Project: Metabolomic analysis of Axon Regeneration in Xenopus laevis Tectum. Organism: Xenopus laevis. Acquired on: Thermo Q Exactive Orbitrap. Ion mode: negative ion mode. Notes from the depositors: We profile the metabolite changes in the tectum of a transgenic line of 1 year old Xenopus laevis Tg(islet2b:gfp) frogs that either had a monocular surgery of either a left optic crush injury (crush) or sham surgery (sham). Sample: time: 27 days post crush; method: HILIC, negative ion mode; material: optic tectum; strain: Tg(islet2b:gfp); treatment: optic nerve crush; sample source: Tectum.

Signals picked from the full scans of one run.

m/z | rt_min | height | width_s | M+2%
91.002 | 0.05 | 1.3e5 | 4 | -
137.008 | 0.05 | 4.9e4 | 4 | -
91.004 | 0.05 | 3.8e4 | 4 | -
128.959 | 0.05 | 3.8e4 | 4 | -
158.990 | 0.08 | 2.5e5 | 6 | -
144.991 | 0.08 | 4.3e4 | 6 | -
172.084 | 0.10 | 1.2e5 | 4 | -
419.221 | 0.10 | 1.7e4 | 4 | -
232.109 | 0.13 | 1.9e4 | 3 | -
160.841 | 0.19 | 3.4e5 | 6 | -
255.822 | 0.19 | 1.3e5 | 4 | -
155.873 | 0.19 | 1.3e5 | 4 | -
205.839 | 0.19 | 1.2e5 | 6 | 103
257.819 | 0.19 | 1.1e5 | 4 | -
164.835 | 0.19 | 1.1e5 | 5 | -
180.972 | 0.19 | 6.3e4 | 4 | -
190.928 | 0.19 | 5.9e4 | 3 | -
137.008 | 0.19 | 5.2e4 | 3 | -
439.684 | 0.19 | 5.1e4 | 4 | -
441.681 | 0.19 | 4.8e4 | 4 | -
259.816 | 0.19 | 4.6e4 | 4 | -
128.959 | 0.19 | 4.5e4 | 4 | -
256.050 | 0.19 | 4.2e4 | 4 | -
209.833 | 0.19 | 4.1e4 | 6 | -
248.961 | 0.19 | 3.9e4 | 4 | -
164.004 | 0.19 | 3.5e4 | 6 | -
443.679 | 0.19 | 2.9e4 | 4 | -
82.953 | 0.19 | 2.8e4 | 4 | -
170.870 | 0.19 | 2.7e4 | 6 | -
437.688 | 0.19 | 2.4e4 | 4 | -
129.975 | 0.19 | 1.9e4 | 4 | -
102.956 | 0.19 | 1.8e4 | 4 | -
316.948 | 0.19 | 1.7e4 | 5 | -
220.814 | 0.19 | 1.5e4 | 5 | -
264.935 | 0.19 | 1.5e4 | 6 | -
196.947 | 0.19 | 1.4e4 | 6 | -
258.047 | 0.19 | 1.1e4 | 5 | -
265.851 | 0.19 | 1.0e4 | 3 | -
445.676 | 0.19 | 1.0e4 | 4 | -
171.830 | 0.19 | 8.7e3 | 13 | -
471.710 | 0.19 | 8.1e3 | 4 | -
136.909 | 0.19 | 8.0e3 | 14 | -
203.844 | 0.19 | 7.8e3 | 6 | -
118.930 | 0.19 | 7.8e3 | 3 | -
256.822 | 0.19 | 7.7e3 | 6 | -
132.869 | 0.19 | 7.3e3 | 4 | -
161.849 | 0.19 | 7.3e3 | 5 | -
146.965 | 0.19 | 7.0e3 | 3 | -
221.800 | 0.20 | 5.4e4 | 3 | -
235.926 | 0.20 | 1.9e4 | 5 | -
182.896 | 0.20 | 1.1e4 | 16 | -
215.868 | 0.20 | 1.0e4 | 5 | -
84.950 | 0.20 | 8.8e3 | 5 | -
225.897 | 0.20 | 8.2e3 | 5 | -
144.923 | 0.22 | 6.2e4 | 5 | -
107.993 | 0.22 | 4.1e4 | 5 | -
137.008 | 0.22 | 3.3e4 | 3 | -
91.004 | 0.22 | 1.2e4 | 7 | -
118.014 | 0.22 | 1.1e4 | 7 | -
162.838 | 0.24 | 7.9e4 | 8 | -
91.004 | 0.24 | 2.4e4 | 6 | -
189.921 | 0.24 | 1.3e4 | 5 | -
91.014 | 0.24 | 6.6e3 | 4 | -
107.993 | 0.29 | 2.1e4 | 4 | -
186.103 | 0.29 | 1.6e4 | 5 | -
145.923 | 0.29 | 8.4e3 | 12 | -
134.894 | 0.29 | 7.6e3 | 13 | -
144.923 | 0.31 | 7.7e4 | 6 | -
68.994 | 0.31 | 2.7e4 | 5 | -
171.831 | 0.31 | 1.7e4 | 6 | -
158.870 | 0.31 | 7.8e3 | 8 | -
221.800 | 0.33 | 1.2e5 | 6 | -
223.798 | 0.33 | 1.1e5 | 6 | -
190.928 | 0.33 | 8.3e4 | 8 | -
116.927 | 0.33 | 7.8e4 | 5 | -
139.001 | 0.33 | 7.1e4 | 5 | -
225.796 | 0.33 | 6.4e4 | 6 | -
167.836 | 0.33 | 5.4e4 | 15 | -
137.008 | 0.33 | 5.1e4 | 4 | -
169.833 | 0.33 | 4.8e4 | 6 | -
180.972 | 0.33 | 4.3e4 | 3 | -
123.901 | 0.33 | 3.3e4 | 6 | -
177.865 | 0.33 | 2.7e4 | 24 | -
231.932 | 0.33 | 2.6e4 | 6 | -
248.961 | 0.33 | 2.6e4 | 4 | -
115.920 | 0.33 | 2.2e4 | 7 | -
146.938 | 0.33 | 1.6e4 | 9 | -
227.794 | 0.33 | 1.5e4 | 6 | -
125.899 | 0.33 | 1.3e4 | 6 | -
316.948 | 0.33 | 1.3e4 | 5 | -
173.926 | 0.33 | 1.2e4 | 5 | -
225.897 | 0.33 | 1.2e4 | 4 | -
125.898 | 0.33 | 9.9e3 | 5 | -
132.922 | 0.33 | 9.9e3 | 5 | -
161.849 | 0.33 | 9.8e3 | 4 | -
163.897 | 0.33 | 9.1e3 | 10 | -
169.834 | 0.33 | 8.8e3 | 6 | -
173.828 | 0.33 | 8.6e3 | 4 | -
117.928 | 0.33 | 8.4e3 | 7 | -
181.837 | 0.33 | 7.7e3 | 8 | -
124.954 | 0.33 | 6.5e3 | 4 | -
244.807 | 0.33 | 6.5e3 | 7 | -
162.982 | 0.34 | 9.5e4 | 5 | -
178.977 | 0.34 | 6.9e4 | 13 | -
138.859 | 0.34 | 6.6e4 | 8 | -
164.004 | 0.34 | 3.6e4 | 6 | -
235.926 | 0.34 | 3.3e4 | 6 | -
142.896 | 0.34 | 3.2e4 | 8 | -
262.976 | 0.34 | 1.6e4 | 21 | -
362.970 | 0.34 | 8.5e3 | 21 | -
181.860 | 0.34 | 8.0e3 | 7 | -
160.841 | 0.38 | 1.6e5 | 7 | -
68.994 | 0.38 | 7.0e4 | 5 | -
112.982 | 0.38 | 2.1e4 | 5 | -
201.122 | 0.38 | 1.5e4 | 6 | -
186.103 | 0.40 | 1.7e5 | 6 | -
172.083 | 0.40 | 4.8e4 | 4 | -
187.860 | 0.40 | 3.3e4 | 8 | -
126.935 | 0.40 | 1.6e4 | 20 | -
155.873 | 0.41 | 2.6e5 | 9 | -
164.835 | 0.41 | 6.3e4 | 12 | -
191.000 | 0.41 | 3.2e4 | 8 | -
135.970 | 0.41 | 2.2e4 | 9 | -
172.082 | 0.41 | 1.8e4 | 7 | -
158.990 | 0.43 | 2.9e5 | 12 | -
193.815 | 0.43 | 9.3e4 | 8 | -
194.988 | 0.43 | 4.1e4 | 9 | -
312.973 | 0.43 | 1.1e4 | 20 | -
212.979 | 0.45 | 3.2e5 | 21 | -
244.985 | 0.45 | 1.1e5 | 22 | -
164.004 | 0.45 | 6.0e4 | 5 | -
344.979 | 0.45 | 3.6e4 | 21 | -
258.985 | 0.45 | 3.0e4 | 22 | -
294.982 | 0.45 | 2.3e4 | 22 | -
259.001 | 0.45 | 1.2e4 | 19 | -
180.989 | 0.45 | 9.2e3 | 14 | -
200.871 | 0.45 | 6.7e3 | 22 | -
113.988 | 0.47 | 7.1e4 | 12 | -
165.902 | 0.47 | 7.7e3 | 23 | -
139.001 | 0.48 | 3.3e5 | 5 | -
92.006 | 0.48 | 3.2e5 | 4 | -
381.160 | 0.48 | 3.0e5 | 4 | 33
173.084 | 0.48 | 2.7e5 | 4 | -
257.819 | 0.48 | 2.5e5 | 4 | -
255.822 | 0.48 | 2.5e5 | 4 | -
193.815 | 0.48 | 2.4e5 | 8 | -
345.184 | 0.48 | 2.0e5 | 4 | -
136.861 | 0.48 | 2.0e5 | 4 | -
164.835 | 0.48 | 1.8e5 | 10 | -
207.836 | 0.48 | 1.5e5 | 10 | -
231.071 | 0.48 | 1.5e5 | 4 | -
148.007 | 0.48 | 1.3e5 | 7 | -
421.227 | 0.48 | 1.3e5 | 20 | 5
386.075 | 0.48 | 1.2e5 | 9 | -
260.141 | 0.48 | 1.1e5 | 4 | -
138.859 | 0.48 | 1.1e5 | 7 | -
105.959 | 0.48 | 1.0e5 | 10 | -
191.000 | 0.48 | 9.9e4 | 10 | -
232.109 | 0.48 | 9.9e4 | 4 | -
246.125 | 0.48 | 9.6e4 | 4 | -
159.869 | 0.48 | 9.5e4 | 6 | -
259.816 | 0.48 | 8.6e4 | 4 | -
135.970 | 0.48 | 8.6e4 | 6 | -
138.005 | 0.48 | 7.3e4 | 14 | -
178.880 | 0.48 | 6.9e4 | 7 | -
256.050 | 0.48 | 6.2e4 | 4 | -
305.964 | 0.48 | 5.9e4 | 5 | 81
222.080 | 0.48 | 5.7e4 | 6 | 32
328.128 | 0.48 | 5.6e4 | 7 | -
167.836 | 0.48 | 5.5e4 | 12 | -
168.989 | 0.48 | 5.1e4 | 4 | -
250.112 | 0.48 | 5.0e4 | 12 | -
439.685 | 0.48 | 4.8e4 | 4 | -
300.097 | 0.48 | 4.8e4 | 7 | -
264.136 | 0.48 | 4.8e4 | 4 | -
441.681 | 0.48 | 4.7e4 | 4 | -
236.096 | 0.48 | 4.7e4 | 7 | -
206.013 | 0.48 | 4.6e4 | 10 | -
209.834 | 0.48 | 4.3e4 | 10 | -
594.323 | 0.48 | 4.1e4 | 16 | -
118.004 | 0.48 | 4.1e4 | 16 | -
107.993 | 0.48 | 4.0e4 | 14 | -
219.091 | 0.48 | 4.0e4 | 4 | -
218.817 | 0.48 | 4.0e4 | 5 | -
220.814 | 0.48 | 3.8e4 | 4 | -
228.994 | 0.48 | 3.7e4 | 6 | -
158.846 | 0.48 | 3.7e4 | 6 | -
314.113 | 0.48 | 3.7e4 | 4 | -
336.078 | 0.48 | 3.6e4 | 6 | -
142.896 | 0.48 | 3.5e4 | 13 | -
433.236 | 0.48 | 3.5e4 | 4 | -
180.878 | 0.48 | 3.5e4 | 4 | -
189.858 | 0.48 | 3.3e4 | 6 | -
102.956 | 0.48 | 3.2e4 | 5 | -
443.679 | 0.48 | 2.7e4 | 4 | -
190.004 | 0.48 | 2.7e4 | 10 | -
287.152 | 0.48 | 2.6e4 | 6 | -
321.103 | 0.48 | 2.5e4 | 7 | -
309.959 | 0.48 | 2.5e4 | 4 | -
121.003 | 0.48 | 2.4e4 | 12 | -
82.953 | 0.48 | 2.4e4 | 4 | -
123.901 | 0.48 | 2.4e4 | 4 | -
92.927 | 0.48 | 2.4e4 | 5 | -
176.817 | 0.48 | 2.4e4 | 6 | -
224.803 | 0.48 | 2.4e4 | 7 | -
119.946 | 0.48 | 2.3e4 | 12 | -
129.975 | 0.48 | 2.3e4 | 7 | -
209.061 | 0.48 | 2.2e4 | 12 | -
94.924 | 0.48 | 2.2e4 | 6 | -
258.047 | 0.48 | 2.1e4 | 4 | -
166.833 | 0.48 | 2.1e4 | 7 | -
325.185 | 0.48 | 2.0e4 | 17 | -
287.078 | 0.48 | 2.0e4 | 4 | -
117.020 | 0.48 | 2.0e4 | 4 | -
144.923 | 0.48 | 2.0e4 | 12 | -
277.131 | 0.48 | 1.9e4 | 7 | -
418.081 | 0.48 | 1.9e4 | 18 | -
178.815 | 0.48 | 1.9e4 | 7 | -
131.035 | 0.48 | 1.9e4 | 4 | -
161.842 | 0.48 | 1.8e4 | 7 | -
249.099 | 0.48 | 1.8e4 | 4 | -
437.688 | 0.48 | 1.8e4 | 4 | -
231.932 | 0.48 | 1.8e4 | 6 | -
182.988 | 0.48 | 1.8e4 | 12 | -
241.758 | 0.48 | 1.7e4 | 7 | -
171.831 | 0.48 | 1.7e4 | 12 | -
117.018 | 0.48 | 1.7e4 | 4 | -
387.231 | 0.48 | 1.7e4 | 5 | -
423.208 | 0.48 | 1.7e4 | 4 | -
252.109 | 0.48 | 1.7e4 | 12 | -
163.839 | 0.48 | 1.6e4 | 6 | -
256.822 | 0.48 | 1.6e4 | 6 | -
419.221 | 0.48 | 1.6e4 | 5 | -
135.075 | 0.48 | 1.5e4 | 4 | -
115.003 | 0.48 | 1.5e4 | 7 | -
116.003 | 0.48 | 1.5e4 | 7 | -
311.169 | 0.48 | 1.5e4 | 20 | -
279.056 | 0.48 | 1.4e4 | 4 | -
409.192 | 0.48 | 1.4e4 | 6 | -
405.205 | 0.48 | 1.4e4 | 3 | -
469.713 | 0.48 | 1.3e4 | 6 | -
308.172 | 0.48 | 1.3e4 | 6 | -
236.081 | 0.48 | 1.3e4 | 5 | -
258.819 | 0.48 | 1.3e4 | 12 | -
144.893 | 0.48 | 1.3e4 | 6 | -
126.904 | 0.48 | 1.3e4 | 4 | -
263.115 | 0.48 | 1.2e4 | 4 | -
373.215 | 0.48 | 1.2e4 | 12 | -
152.925 | 0.48 | 1.2e4 | 15 | -
128.932 | 0.48 | 1.2e4 | 20 | -
116.024 | 0.48 | 1.1e4 | 5 | -
339.200 | 0.48 | 1.1e4 | 16 | -
158.072 | 0.48 | 1.1e4 | 7 | -
254.012 | 0.48 | 1.1e4 | 8 | -
395.176 | 0.48 | 1.1e4 | 12 | -
182.896 | 0.48 | 1.1e4 | 5 | -
89.023 | 0.48 | 1.1e4 | 4 | -
104.953 | 0.48 | 1.1e4 | 13 | -
138.019 | 0.48 | 1.1e4 | 5 | -
189.931 | 0.48 | 1.0e4 | 6 | -
98.906 | 0.48 | 1.0e4 | 14 | -
332.123 | 0.48 | 1.0e4 | 6 | -
84.950 | 0.48 | 1.0e4 | 5 | -
318.088 | 0.48 | 9.9e3 | 10 | -
359.200 | 0.48 | 9.8e3 | 13 | -
243.755 | 0.48 | 9.6e3 | 16 | -
196.842 | 0.48 | 9.0e3 | 5 | -
84.008 | 0.48 | 9.0e3 | 4 | -
88.003 | 0.48 | 9.0e3 | 13 | -
226.801 | 0.48 | 8.9e3 | 7 | -
144.977 | 0.48 | 8.9e3 | 6 | -
300.032 | 0.48 | 8.9e3 | 10 | -
132.019 | 0.48 | 8.8e3 | 7 | -
445.676 | 0.48 | 8.7e3 | 6 | -
94.003 | 0.48 | 8.7e3 | 6 | -
368.084 | 0.48 | 8.6e3 | 12 | -
118.000 | 0.48 | 8.4e3 | 9 | -
438.244 | 0.48 | 8.4e3 | 7 | -
222.811 | 0.48 | 8.3e3 | 14 | -
265.148 | 0.48 | 8.3e3 | 23 | -
252.014 | 0.48 | 8.3e3 | 12 | -
239.760 | 0.48 | 7.7e3 | 13 | -
268.061 | 0.48 | 7.7e3 | 10 | -
211.058 | 0.48 | 7.5e3 | 10 | -
408.179 | 0.48 | 7.4e3 | 12 | -
227.130 | 0.48 | 7.4e3 | 7 | -
108.935 | 0.48 | 7.3e3 | 15 | -
498.280 | 0.48 | 7.3e3 | 16 | -
105.018 | 0.48 | 7.2e3 | 6 | -
107.955 | 0.48 | 6.9e3 | 16 | -
215.892 | 0.48 | 6.8e3 | 9 | -
215.132 | 0.48 | 6.6e3 | 12 | -
248.973 | 0.48 | 6.6e3 | 7 | -
75.007 | 0.48 | 6.5e3 | 5 | -
68.994 | 0.50 | 7.3e4 | 14 | -
187.860 | 0.50 | 5.8e4 | 12 | -
144.991 | 0.50 | 5.7e4 | 15 | -
194.988 | 0.50 | 3.5e4 | 13 | -
144.894 | 0.50 | 1.6e4 | 14 | -
146.965 | 0.50 | 1.1e4 | 16 | -
332.922 | 0.50 | 1.1e4 | 6 | -
467.716 | 0.50 | 1.1e4 | 7 | -
121.912 | 0.50 | 1.0e4 | 7 | -
183.920 | 0.50 | 9.7e3 | 12 | -
484.264 | 0.50 | 9.1e3 | 8 | -
118.930 | 0.50 | 8.7e3 | 15 | -
223.002 | 0.50 | 6.7e3 | 8 | -
352.073 | 0.52 | 1.9e4 | 15 | -
205.839 | 0.54 | 1.6e5 | 10 | -
173.085 | 0.54 | 1.5e5 | 7 | -
180.973 | 0.54 | 9.6e4 | 6 | -
92.006 | 0.54 | 7.0e4 | 4 | -
128.959 | 0.54 | 6.8e4 | 7 | -
248.961 | 0.54 | 4.6e4 | 7 | -
316.948 | 0.54 | 2.4e4 | 6 | -
264.935 | 0.54 | 1.7e4 | 8 | -
163.846 | 0.54 | 1.6e4 | 8 | -
161.849 | 0.54 | 1.4e4 | 5 | -
170.944 | 0.54 | 1.4e4 | 5 | -
196.947 | 0.54 | 1.4e4 | 12 | -
172.095 | 0.54 | 1.3e4 | 14 | -
238.093 | 0.54 | 1.2e4 | 12 | -
384.936 | 0.54 | 1.2e4 | 7 | -
177.844 | 0.54 | 1.1e4 | 7 | -
253.827 | 0.54 | 1.1e4 | 8 | -
238.932 | 0.54 | 9.4e3 | 8 | -
181.837 | 0.54 | 9.2e3 | 8 | -
153.868 | 0.54 | 8.9e3 | 13 | -
251.115 | 0.54 | 8.9e3 | 10 | -
160.839 | 0.54 | 8.5e3 | 7 | -
179.840 | 0.54 | 8.3e3 | 8 | -
203.844 | 0.54 | 8.1e3 | 10 | -
144.056 | 0.54 | 7.2e3 | 13 | -
155.865 | 0.54 | 7.0e3 | 10 | -
297.153 | 0.54 | 6.6e3 | 19 | -
107.993 | 0.57 | 3.4e4 | 6 | -
135.970 | 0.57 | 3.4e4 | 7 | -
92.927 | 0.57 | 2.1e4 | 4 | -
172.112 | 0.57 | 1.3e4 | 9 | -
288.088 | 0.57 | 6.9e3 | 4 | -
178.977 | 0.59 | 7.7e4 | 8 | -
144.991 | 0.59 | 4.9e4 | 4 | -
224.983 | 0.59 | 1.0e4 | 5 | -
100.904 | 0.59 | 6.8e3 | 10 | -
186.103 | 0.61 | 1.8e5 | 3 | -
105.959 | 0.61 | 5.0e4 | 5 | -
156.056 | 0.61 | 3.3e4 | 5 | -
195.815 | 0.61 | 1.2e4 | 6 | -
298.943 | 0.62 | 5.1e4 | 5 | -
112.987 | 0.62 | 2.0e4 | 10 | -
84.989 | 0.62 | 8.2e3 | 23 | -
168.989 | 0.64 | 3.7e4 | 9 | -
148.952 | 0.64 | 1.1e4 | 5 | -
80.974 | 0.69 | 9.9e4 | 6 | -
221.800 | 0.69 | 1.9e4 | 3 | -
190.928 | 0.71 | 3.1e4 | 3 | -
125.899 | 0.73 | 1.3e4 | 7 | -
167.836 | 0.74 | 1.5e4 | 9 | -
158.870 | 0.74 | 1.1e4 | 7 | -
310.734 | 0.74 | 9.8e3 | 6 | -
125.898 | 0.74 | 7.3e3 | 8 | -
186.001 | 0.76 | 1.6e4 | 4 | -
107.993 | 0.76 | 1.5e4 | 6 | -
312.731 | 0.76 | 1.4e4 | 6 | -
314.729 | 0.76 | 1.2e4 | 5 | -
146.938 | 0.76 | 7.0e3 | 9 | -
223.798 | 0.83 | 2.2e5 | 9 | 53
221.800 | 0.83 | 2.2e5 | 9 | -
190.928 | 0.83 | 1.4e5 | 3 | -
180.899 | 0.83 | 6.1e4 | 4 | -
172.867 | 0.83 | 4.2e4 | 5 | -
180.972 | 0.83 | 3.9e4 | 4 | -
128.959 | 0.83 | 3.7e4 | 4 | -
116.927 | 0.83 | 2.8e4 | 6 | -
197.801 | 0.83 | 2.2e4 | 12 | -
182.896 | 0.83 | 1.9e4 | 4 | -
135.970 | 0.83 | 1.7e4 | 5 | -
189.931 | 0.83 | 1.6e4 | 3 | -
144.923 | 0.83 | 1.5e4 | 6 | -
129.975 | 0.83 | 1.2e4 | 4 | -
336.859 | 0.83 | 1.2e4 | 4 | -
196.947 | 0.83 | 1.0e4 | 6 | -
326.830 | 0.83 | 1.0e4 | 4 | -
128.877 | 0.83 | 1.0e4 | 7 | -
258.916 | 0.83 | 9.5e3 | 5 | -
161.875 | 0.83 | 9.4e3 | 4 | -
316.948 | 0.83 | 9.3e3 | 6 | -
264.935 | 0.83 | 8.2e3 | 5 | -
188.933 | 0.83 | 8.1e3 | 5 | -
217.865 | 0.83 | 6.6e3 | 6 | -
136.861 | 0.85 | 1.1e5 | 4 | -
159.869 | 0.85 | 9.1e4 | 4 | -
186.103 | 0.85 | 9.0e4 | 5 | -
138.859 | 0.85 | 8.9e4 | 4 | -
232.764 | 0.85 | 7.4e4 | 4 | -
164.004 | 0.85 | 6.7e4 | 7 | -
230.766 | 0.85 | 6.4e4 | 4 | -
170.870 | 0.85 | 5.9e4 | 4 | -
234.761 | 0.85 | 5.0e4 | 4 | -
210.061 | 0.85 | 4.1e4 | 5 | -
